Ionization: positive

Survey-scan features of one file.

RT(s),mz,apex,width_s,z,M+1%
452,352.177,1.4e4,2,1,22
452,313.149,5.3e3,2,-,-
452,229.139,6.2e3,4,-,-
453,368.198,1.0e4,3,2,44
453,796.540,4.4e3,2,-,-
453,738.397,1.1e4,4,-,-
453,735.670,1.0e4,2,-,-
453,377.183,7.9e3,3,2,38
454,721.190,1.2e4,2,-,-
454,455.181,1.1e4,3,1,25
454,159.077,6.7e3,3,-,-
454,787.408,4.4e3,3,1,52
454,484.469,4.0e3,4,-,-
454,633.518,7.5e3,4,1,43
454,804.399,5.6e3,3,1,67
454,669.416,2.1e4,5,1,37
454,552.329,9.0e3,17,-,-
454,378.297,8.0e3,8,1,23
454,510.316,4.7e3,10,-,-
454,724.523,4.5e3,5,-,-
455,207.139,3.0e4,3,1,13
455,217.158,1.8e4,3,-,-
455,128.061,1.6e4,3,-,-
455,627.534,1.6e4,4,1,41
455,249.185,1.4e4,3,-,-
455,131.085,1.3e4,3,-,-
455,185.130,1.1e4,3,-,-
455,135.116,1.1e4,3,-,-
455,199.146,9.5e3,2,-,-
455,189.127,8.1e3,4,-,-
455,161.132,7.9e3,2,-,-
455,739.384,7.9e3,3,-,-
455,346.272,7.9e3,3,-,-
455,151.146,7.5e3,2,-,-
455,133.100,6.9e3,3,-,-
455,260.172,6.2e3,2,-,-
455,358.164,5.5e3,4,-,-
455,157.101,5.4e3,3,-,-
455,143.084,5.1e3,3,-,-
455,629.550,4.8e3,5,-,-
455,712.450,4.2e3,2,-,-
455,195.136,4.2e3,2,-,-
455,307.439,4.1e3,3,-,-
455,359.166,2.9e4,5,1,20
455,245.227,1.8e4,3,1,17
455,203.179,1.5e4,3,1,18
455,461.202,1.5e4,4,1,21
455,421.271,1.5e4,4,1,24
455,223.170,1.4e4,4,-,-
455,115.054,1.4e4,3,-,-
455,465.235,1.2e4,4,-,-
455,177.163,1.1e4,4,1,16
455,171.116,1.1e4,3,-,-
455,209.153,1.1e4,3,-,-
455,307.669,1.0e4,2,-,-
455,835.660,9.5e3,4,-,-
455,91.054,9.3e3,3,-,-
455,191.179,9.1e3,3,-,-
455,175.147,8.9e3,3,-,-
455,121.100,8.9e3,4,-,-
455,609.487,8.6e3,3,1,39
455,308.718,8.2e3,2,-,-
455,129.069,8.0e3,3,-,-
455,105.069,7.9e3,4,-,-
455,145.101,7.8e3,3,-,-
455,149.094,7.5e3,4,-,-
455,167.107,7.5e3,3,-,-
455,147.116,7.1e3,4,-,-
455,117.070,7.1e3,3,-,-
455,163.148,7.0e3,3,-,-
455,193.123,7.0e3,3,-,-
455,119.084,6.6e3,3,-,-
455,309.769,6.5e3,3,-,-
455,137.132,6.4e3,4,-,-
455,243.210,6.3e3,3,-,-
455,173.133,5.7e3,3,-,-
455,181.121,5.2e3,3,-,-
455,187.147,5.2e3,3,-,-
455,213.164,5.1e3,3,-,-
455,231.173,5.0e3,3,-,-
455,337.103,4.8e3,36,-,-
455,205.193,4.7e3,4,-,-
455,778.535,4.6e3,4,1,40
455,832.577,3.0e4,4,1,41
455,675.431,2.5e4,4,1,40
455,687.388,2.2e4,4,1,43
455,417.200,1.8e4,4,1,21
455,605.548,1.4e4,5,1,36
455,223.167,1.4e4,2,-,-
455,755.374,9.9e3,4,1,42
455,603.533,9.5e3,5,1,37
455,443.251,8.7e3,23,-,-
455,705.579,8.2e3,20,-,-
455,828.546,7.8e3,4,-,-
455,764.548,6.9e3,4,1,45
455,271.282,6.2e3,3,-,-
455,507.244,5.9e3,4,-,-
455,788.554,4.9e3,4,-,-
455,218.154,4.9e3,3,-,-
455,518.321,4.4e3,3,-,-
455,780.836,4.2e3,3,-,-
456,804.548,3.0e4,4,1,38
456,754.532,1.8e4,4,-,-
456,365.180,1.2e4,2,-,-
456,480.343,1.2e4,3,1,21
456,411.181,9.3e3,6,1,25
456,485.186,9.3e3,4,1,24
456,732.555,8.5e3,7,-,-
456,813.682,6.2e3,14,-,-
456,756.548,5.0e3,5,-,-
456,715.391,2.4e4,2,1,39
456,848.536,1.2e4,5,-,-
456,313.271,7.3e3,3,1,21
456,874.550,4.8e3,4,1,40
457,282.281,2.8e4,4,1,19
457,425.288,1.9e4,3,1,18
458,229.142,5.8e3,3,-,-
458,428.331,4.4e3,7,-,-
458,133.063,4.3e3,3,-,-
459,546.488,5.9e3,8,-,-
459,247.167,5.1e3,1,-,-
459,149.083,5.0e3,2,-,-
459,387.182,2.6e4,4,1,23
459,369.210,1.9e4,3,1,23
459,313.255,1.3e4,2,-,-
459,388.181,6.1e3,3,-,-
460,443.216,1.3e4,1,-,-
460,511.200,7.7e3,3,1,26
460,677.449,4.2e3,2,-,-
460,547.481,4.0e3,5,-,-
461,133.100,9.2e3,3,-,-
461,732.551,8.8e3,19,1,31
461,259.242,6.7e3,3,-,-
461,788.559,6.6e3,3,-,-
461,485.263,5.4e3,4,-,-
461,689.400,5.4e3,4,1,42
461,518.321,5.3e3,4,1,24
461,181.160,4.7e3,3,-,-
461,744.594,4.6e3,25,1,43
461,219.210,4.6e3,3,-,-
461,757.384,4.5e3,3,1,47
461,577.519,4.5e3,8,-,-
461,417.236,4.5e3,8,-,-
461,461.196,3.0e4,3,1,17
461,786.596,2.9e4,45,1,29
461,766.567,1.8e4,4,1,31
461,835.662,1.6e4,4,1,47
461,830.562,1.6e4,4,1,38
461,175.148,1.5e4,3,1,13
461,790.565,1.4e4,4,1,33
461,161.132,1.4e4,3,-,-
461,816.587,1.4e4,4,1,44
461,189.164,1.3e4,3,-,-
461,149.132,1.2e4,3,-,-
461,193.158,1.2e4,3,-,-
461,403.282,1.2e4,3,-,-
461,344.242,1.1e4,4,1,36
461,263.530,1.1e4,2,-,-
461,796.518,1.1e4,5,1,49
461,147.116,1.0e4,3,-,-
461,207.175,1.0e4,3,-,-
461,163.148,1.0e4,3,-,-
461,343.287,1.0e4,3,2,46
461,179.142,9.6e3,3,-,-
461,802.519,8.4e3,4,1,40
461,221.227,7.6e3,3,-,-
461,184.073,7.3e3,52,-,-
461,543.479,7.1e3,3,1,40
461,119.084,7.0e3,3,-,-
461,135.117,6.9e3,3,-,-
461,341.159,6.9e3,5,-,-
461,105.069,6.6e3,3,-,-
461,165.126,6.4e3,3,-,-
461,109.101,5.7e3,3,-,-
461,121.101,5.6e3,3,-,-
461,417.241,5.5e3,5,-,-
461,371.262,5.3e3,5,-,-
461,167.142,4.6e3,3,-,-
461,613.477,4.5e3,19,-,-
461,614.455,4.2e3,3,1,32
461,338.169,3.0e4,5,-,-
461,335.166,2.7e4,5,1,20
461,465.235,1.8e4,3,1,22
461,785.584,1.7e4,43,-,-
461,794.568,1.5e4,5,-,-
461,780.836,1.4e4,3,-,-
461,639.390,1.3e4,4,1,36
461,828.546,1.2e4,4,1,42
461,764.549,1.1e4,4,1,41
461,792.583,9.2e3,4,-,-
461,360.222,7.8e3,5,-,-
461,341.163,7.3e3,5,-,-
461,778.537,7.0e3,4,-,-
461,507.245,7.0e3,3,-,-
461,741.533,6.9e3,5,-,-
461,725.831,6.6e3,3,-,-
461,941.611,6.6e3,3,1,50
461,721.473,6.4e3,4,1,44
461,303.216,6.0e3,4,1,33
461,742.535,5.9e3,2,-,-
